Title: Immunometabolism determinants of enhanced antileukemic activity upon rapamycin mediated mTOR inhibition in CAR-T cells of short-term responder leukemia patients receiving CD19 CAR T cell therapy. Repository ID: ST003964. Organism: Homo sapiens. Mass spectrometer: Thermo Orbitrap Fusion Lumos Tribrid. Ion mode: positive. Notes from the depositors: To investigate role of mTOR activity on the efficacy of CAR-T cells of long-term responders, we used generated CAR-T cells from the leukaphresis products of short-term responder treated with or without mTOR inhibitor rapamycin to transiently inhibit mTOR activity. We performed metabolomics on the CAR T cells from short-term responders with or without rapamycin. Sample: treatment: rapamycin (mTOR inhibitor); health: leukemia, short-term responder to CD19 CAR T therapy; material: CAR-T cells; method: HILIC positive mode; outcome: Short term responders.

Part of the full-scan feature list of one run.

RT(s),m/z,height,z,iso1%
743,118.0863,2.8e5,-,-
743,85.0283,2.2e5,-,-
743,265.9969,1.5e5,-,-
743,152.0318,3.7e5,-,-
743,195.0029,2.1e5,-,-
743,290.1349,1.8e5,-,-
743,215.0163,1.3e5,-,-
744,351.0333,1.3e6,1,13
744,227.0341,5.8e5,1,9
744,480.1136,5.2e5,1,17
744,339.0775,4.1e5,-,-
744,361.0596,4.0e5,-,-
744,131.0339,2.6e5,-,-
744,317.0957,2.4e5,-,-
744,295.1140,2.3e5,-,-
744,383.0417,1.6e5,-,-
744,502.0958,1.3e5,-,-
744,214.0062,1.2e5,-,-
745,373.0152,7.1e5,1,10
745,355.0426,5.6e5,1,9
745,80.0494,4.3e5,-,-
745,317.0833,3.4e5,-,-
745,311.9834,2.8e5,-,-
745,396.0070,1.8e5,-,-
745,246.0287,1.5e5,-,-
745,394.9971,1.4e5,-,-
745,317.0198,1.3e5,-,-
745,310.0870,1.3e5,-,-
745,339.0651,1.1e5,-,-
745,330.0732,1.3e6,1,14
745,106.0862,7.1e5,-,-
745,371.0362,2.9e5,-,-
745,79.0416,1.8e5,-,-
745,352.0549,1.8e5,-,-
746,431.0375,4.5e5,1,14
746,453.0196,1.7e5,-,-
746,81.0447,4.3e5,-,-
746,290.0015,3.8e5,-,-
746,349.0543,3.1e5,1,15
746,137.0458,2.1e5,-,-
746,203.1502,2.0e5,-,-
746,162.0761,1.7e5,-,-
747,283.9844,3.5e5,-,-
747,129.1023,2.7e5,-,-
747,305.9665,1.9e5,-,-
747,278.9098,1.2e5,-,-
748,381.9611,4.3e5,-,-
748,403.9430,2.1e5,-,-
748,301.9572,2.0e5,-,-
748,479.9377,1.9e5,-,-
748,323.9390,1.3e5,-,-
748,399.9340,1.2e5,-,-
749,428.0173,1.2e5,-,-
749,83.0604,1.2e6,-,-
749,346.9100,1.7e5,-,-
750,102.1277,6.5e5,-,-
750,81.0447,4.3e5,-,-
751,124.0869,4.4e5,-,-
751,262.9070,4.3e5,-,-
751,414.8842,2.0e5,-,-
751,442.8793,1.2e5,-,-
752,83.0604,1.2e6,-,-
752,358.8761,3.5e5,-,-
752,240.9251,2.9e5,-,-
752,416.8605,2.8e5,-,-
752,422.9050,2.2e5,-,-
752,336.8942,2.1e5,-,-
752,386.9492,1.8e5,-,-
752,373.9114,1.7e5,-,-
752,391.8843,1.7e5,-,-
752,528.8384,1.2e5,-,-
752,470.8163,1.2e5,-,-
752,332.8850,5.0e5,-,-
752,438.8423,3.4e5,-,-
752,293.9076,3.4e5,-,-
752,448.8344,1.8e5,-,-
752,460.8242,1.7e5,-,-
752,364.9672,1.2e5,-,-
752,120.9661,1.2e5,-,-
753,324.9282,5.9e5,-,-
753,293.0983,3.1e5,-,-
753,350.8576,1.9e5,-,-
753,219.0976,1.7e5,-,-
753,355.0114,1.5e5,-,-
753,222.9799,1.3e5,-,-
753,276.1190,2.3e5,-,-
754,430.8618,7.4e5,-,-
754,88.0393,1.7e5,-,-
754,295.9030,1.5e5,-,-
755,146.9804,1.1e6,-,-
755,236.9571,3.8e5,-,-
755,238.9526,1.6e5,-,-
755,142.9481,9.6e5,-,-
755,306.0756,4.2e5,1,10
755,81.0447,3.9e5,-,-
755,130.1590,3.4e5,-,-
755,452.8436,2.9e5,-,-
756,104.9923,4.5e5,-,-
756,124.0869,4.4e5,-,-
756,380.8579,2.2e5,-,-
756,260.0531,1.9e5,-,-
756,350.8954,1.5e5,-,-
757,354.8669,3.4e5,-,-
757,156.0267,1.3e5,-,-
757,346.0411,5.9e5,1,12
757,112.0505,4.5e5,-,-
757,81.0447,3.6e5,-,-
758,102.1277,6.1e5,-,-
759,355.0917,1.3e5,-,-
759,386.0472,1.1e6,1,10
760,152.0567,4.8e5,-,-
761,664.1163,8.9e5,1,24
761,274.1035,3.8e5,1,13
761,81.0447,3.8e5,-,-
762,275.9346,7.6e5,-,-
762,130.0499,3.9e5,-,-
762,582.0608,3.6e5,1,20
762,322.0705,1.9e5,-,-
762,130.1590,3.3e5,-,-
762,304.0600,1.2e5,-,-
763,276.1191,2.3e5,-,-
763,98.9842,3.7e5,-,-
763,261.0372,3.5e5,-,-
763,305.0012,2.0e5,-,-
763,278.0637,2.0e5,-,-
764,125.1074,6.6e5,1,10
764,283.0191,5.2e5,-,-
764,124.0870,4.1e5,-,-
765,210.9931,2.4e5,-,-
765,292.1142,2.2e5,-,-
765,630.0706,4.2e5,1,21
765,204.0867,2.9e5,-,-
765,138.0550,2.6e5,-,-
765,186.0762,2.2e5,-,-
765,489.1145,2.0e5,-,-
765,96.0444,1.6e5,-,-
765,652.0526,1.4e5,-,-
765,144.0656,1.2e5,-,-
765,243.0266,1.2e5,-,-
766,608.0888,9.0e5,1,19
766,357.0557,4.1e5,1,12
766,426.9914,2.2e5,-,-
766,130.0974,5.0e5,-,-
768,447.0675,4.3e5,-,-
768,130.1590,3.3e5,-,-
768,273.0372,1.6e5,-,-
769,197.1010,3.2e5,-,-
769,295.0781,1.9e5,-,-
769,482.1978,1.5e5,-,-
770,74.0966,1.2e6,-,-
770,130.0975,1.2e6,1,6
770,130.1590,3.3e5,-,-
770,127.0979,2.5e5,-,-
771,322.0705,1.4e6,1,12
771,361.0789,5.1e5,1,9
771,339.0969,4.7e5,1,13
771,147.1129,4.6e5,-,-
772,130.0863,2.5e5,-,-
772,225.0161,1.2e5,-,-
772,83.0604,1.1e6,-,-
772,84.0808,1.2e5,-,-
773,95.0604,1.5e5,-,-
773,156.0421,3.3e5,-,-
773,218.9748,3.0e5,-,-
773,275.9252,2.4e5,-,-
773,120.9662,1.5e5,-,-
773,332.8753,1.4e5,-,-
773,430.8514,1.2e5,-,-
774,142.9386,6.1e5,-,-
774,584.0885,4.2e5,1,20
774,589.0438,2.9e5,1,17
774,426.9912,2.4e5,-,-
774,262.8880,2.3e5,-,-
774,277.1031,2.0e5,-,-
774,422.0361,1.5e5,-,-
775,373.9018,1.3e5,-,-
775,288.2536,2.9e5,-,-
775,116.0706,1.7e5,-,-
775,354.8570,1.2e5,-,-
776,81.0447,3.6e5,-,-
776,400.0397,1.6e5,-,-
776,262.8975,1.5e5,-,-
777,212.0431,8.9e5,1,5
777,378.0576,5.4e5,1,14
777,133.0972,1.5e5,-,-
778,252.0198,4.9e5,-,-
778,130.1591,3.3e5,-,-
779,102.1277,5.4e5,-,-
779,124.0869,3.9e5,-,-
780,104.9923,5.7e5,-,-
780,142.0264,1.5e5,-,-
781,139.9880,7.0e5,-,-
781,362.0629,4.8e5,-,-
781,430.8617,2.2e5,-,-
782,81.0447,3.4e5,-,-
784,102.1278,5.4e5,-,-
784,291.1302,1.3e5,-,-
784,124.0869,3.5e5,-,-
784,170.0577,2.1e5,-,-
784,452.8434,1.3e5,-,-
785,164.9300,1.2e5,-,-
786,102.1277,5.5e5,-,-
786,262.9070,3.8e5,-,-
786,241.0313,1.8e5,-,-
786,240.9251,1.4e5,-,-
788,124.0869,3.6e5,1,12
788,98.9752,2.0e5,-,-
789,106.0863,6.4e5,-,-
789,102.1277,5.6e5,-,-
791,196.0040,4.3e5,-,-
791,376.8487,1.3e5,-,-
792,354.8669,3.1e5,-,-
792,304.0325,1.6e5,-,-
792,118.1226,6.9e5,-,-
792,427.0952,4.6e5,-,-
792,110.0713,1.3e5,-,-
793,83.0604,1.0e6,-,-
793,218.9844,9.7e5,1,5
793,97.9913,2.7e5,-,-
794,156.0768,6.0e5,-,-
794,154.9774,5.4e5,-,-
794,229.0038,1.5e5,-,-
794,262.0508,1.2e5,-,-
795,124.0869,3.4e5,-,-
795,326.0143,1.8e5,-,-
795,613.1589,2.8e5,1,24
795,122.0964,1.8e5,-,-
795,222.0053,1.3e5,-,-
796,206.0553,1.1e6,1,6
796,118.1226,7.0e5,-,-
796,106.0863,7.0e5,-,-
796,104.9923,5.5e5,-,-
796,177.9577,3.2e5,-,-
796,293.9454,1.3e5,-,-
796,154.0444,1.2e5,-,-
796,102.0913,2.8e5,-,-
796,297.9168,1.6e5,-,-
797,228.0198,3.5e5,-,-
797,195.9683,1.7e5,-,-
797,335.9461,1.3e5,-,-
798,282.0415,2.0e5,-,-
798,104.9923,5.7e5,-,-
798,98.9752,2.5e5,-,-
798,256.8900,2.3e5,-,-
799,125.1073,6.0e5,-,-
799,102.1277,5.7e5,-,-
800,319.9972,1.3e5,-,-
801,152.0473,2.9e5,-,-
802,155.9743,1.3e6,-,-
802,124.0869,3.1e5,-,-
804,357.9343,1.5e5,1,37
804,379.9160,1.3e5,-,-
804,414.8842,1.2e5,-,-
805,259.9574,3.6e5,-,-
805,120.1019,2.8e5,-,-
805,223.9990,1.8e5,-,-
805,277.9677,1.5e5,-,-
805,284.0112,1.3e5,-,-
806,125.0251,2.2e5,-,-
806,299.9864,2.2e5,-,-
806,275.0250,1.7e5,-,-
806,357.9247,1.2e5,-,-
807,243.9834,3.1e5,-,-
807,319.9695,2.9e5,-,-
807,305.0037,1.4e5,1,30
807,300.9845,1.4e5,-,-
807,283.0156,1.3e5,-,-
807,222.0014,1.1e6,1,13
807,166.0517,1.1e6,1,12
807,203.0067,6.4e5,-,-
807,125.1073,5.5e5,-,-
807,124.0869,3.4e5,-,-
807,102.0913,3.2e5,-,-
807,266.0640,1.8e5,-,-
808,267.0478,6.5e5,1,23
808,106.0862,5.7e5,-,-
808,186.0431,2.7e5,-,-
808,284.0468,2.6e5,1,28
808,307.0629,2.5e5,1,33
808,240.0120,2.1e5,-,-
808,301.9830,1.4e5,-,-
808,205.0041,1.2e5,-,-
808,183.0616,6.7e5,-,-
808,266.0361,2.9e5,1,27
808,138.0275,2.1e5,-,-
808,300.0244,2.0e5,-,-
808,185.0464,1.9e5,-,-
808,282.9754,1.4e5,-,-
808,337.9801,1.2e5,-,-
809,202.0561,5.2e5,-,-
810,282.0137,7.9e5,-,-
810,126.0218,2.7e5,-,-
810,123.0404,2.1e5,-,-
810,160.0455,1.3e5,-,-
810,125.1073,5.3e5,-,-
810,143.0357,2.0e5,-,-
810,241.9988,1.3e5,-,-
811,281.9392,2.0e5,-,-
812,102.1277,5.3e5,-,-
812,167.0550,1.3e5,-,-
813,322.9904,1.7e5,-,-
814,125.1073,5.5e5,-,-
814,124.0869,3.1e5,-,-
814,247.0042,2.3e5,-,-
816,106.0863,5.7e5,-,-
817,124.0869,3.3e5,-,-
818,118.1226,5.5e5,-,-
820,97.9913,3.3e5,-,-
821,102.1278,5.0e5,-,-
821,130.1591,3.3e5,-,-
822,74.0964,1.1e6,-,-
822,83.0604,8.8e5,-,-
822,124.0869,2.8e5,-,-
823,104.9923,4.9e5,-,-
826,124.0870,2.8e5,-,-
826,74.0964,1.0e6,-,-
826,118.1227,4.9e5,-,-
826,142.9481,3.4e5,-,-
827,83.0604,8.6e5,-,-
827,106.0863,5.3e5,-,-
828,291.9073,2.9e5,-,-
828,125.1073,5.7e5,-,-
828,118.1226,5.1e5,-,-
828,193.9301,2.5e5,-,-
829,234.9568,3.1e5,-,-
830,102.1277,4.6e5,-,-
831,104.9923,4.7e5,-,-
832,102.1277,4.8e5,1,10
832,124.0869,2.6e5,-,-
833,253.9513,2.9e5,-,-
833,237.9789,5.8e5,-,-
833,97.9913,5.3e5,-,-
833,98.9752,4.1e5,-,-
833,139.0179,3.0e5,-,-
835,104.9922,4.4e5,-,-
835,198.9894,2.1e5,-,-
835,173.9849,5.4e5,-,-
835,234.9069,2.0e5,-,-
835,272.9370,1.5e5,-,-
835,259.9606,1.2e5,-,-
836,97.9913,5.2e5,-,-
836,218.9344,3.1e5,-,-
837,297.9914,8.5e5,-,-
837,106.0862,5.4e5,1,6
837,313.9638,4.7e5,-,-
837,196.9509,4.4e5,-,-
837,199.0391,4.3e5,-,-
837,98.9751,4.2e5,-,-
837,143.9948,1.9e5,-,-
837,316.0019,1.3e5,-,-
838,180.9786,1.2e6,-,-
838,335.9468,2.2e5,-,-
838,154.0050,3.2e5,-,-
838,185.0214,2.0e5,-,-
839,182.0319,5.5e5,-,-
839,354.9402,2.0e5,-,-
839,124.0869,2.7e5,-,-
839,256.9646,2.5e5,-,-
839,112.9784,2.5e5,-,-
839,351.9194,2.1e5,-,-
839,158.9964,1.9e5,-,-
839,111.9844,1.7e5,-,-
840,83.0603,8.3e5,-,-
840,153.9790,2.8e5,-,-
840,315.9641,2.4e5,-,-
841,141.0052,4.1e5,-,-
841,338.9677,3.2e5,-,-
841,218.0338,2.2e5,-,-
842,83.0603,8.5e5,-,-
846,139.0179,2.8e5,-,-
846,198.0042,1.9e5,-,-
847,102.1277,4.5e5,-,-
847,156.9777,1.6e5,-,-
849,125.1073,4.9e5,-,-
849,98.9752,3.7e5,-,-
849,195.0056,2.2e5,-,-
850,118.1226,4.4e5,-,-
852,106.0862,5.8e5,-,-
852,97.9913,4.3e5,-,-
852,124.0869,2.5e5,-,-
852,125.1073,4.4e5,-,-
858,106.0862,5.2e5,-,-
858,113.9637,1.6e5,-,-
859,125.1073,4.7e5,-,-
859,97.9913,4.3e5,-,-
859,124.0869,2.6e5,-,-
859,215.0114,1.5e5,-,-
860,106.0863,5.1e5,-,-
860,102.1277,4.4e5,-,-
861,204.9949,3.3e5,-,-
863,206.9919,2.0e5,-,-
863,208.9907,1.4e5,-,-
864,97.9913,4.3e5,-,-
866,106.0863,4.9e5,-,-
866,165.9653,2.6e5,-,-
866,167.9641,1.8e5,-,-
866,130.1590,3.2e5,-,-
867,124.0869,2.6e5,-,-
868,104.9923,5.0e5,-,-
868,163.9685,4.2e5,-,-
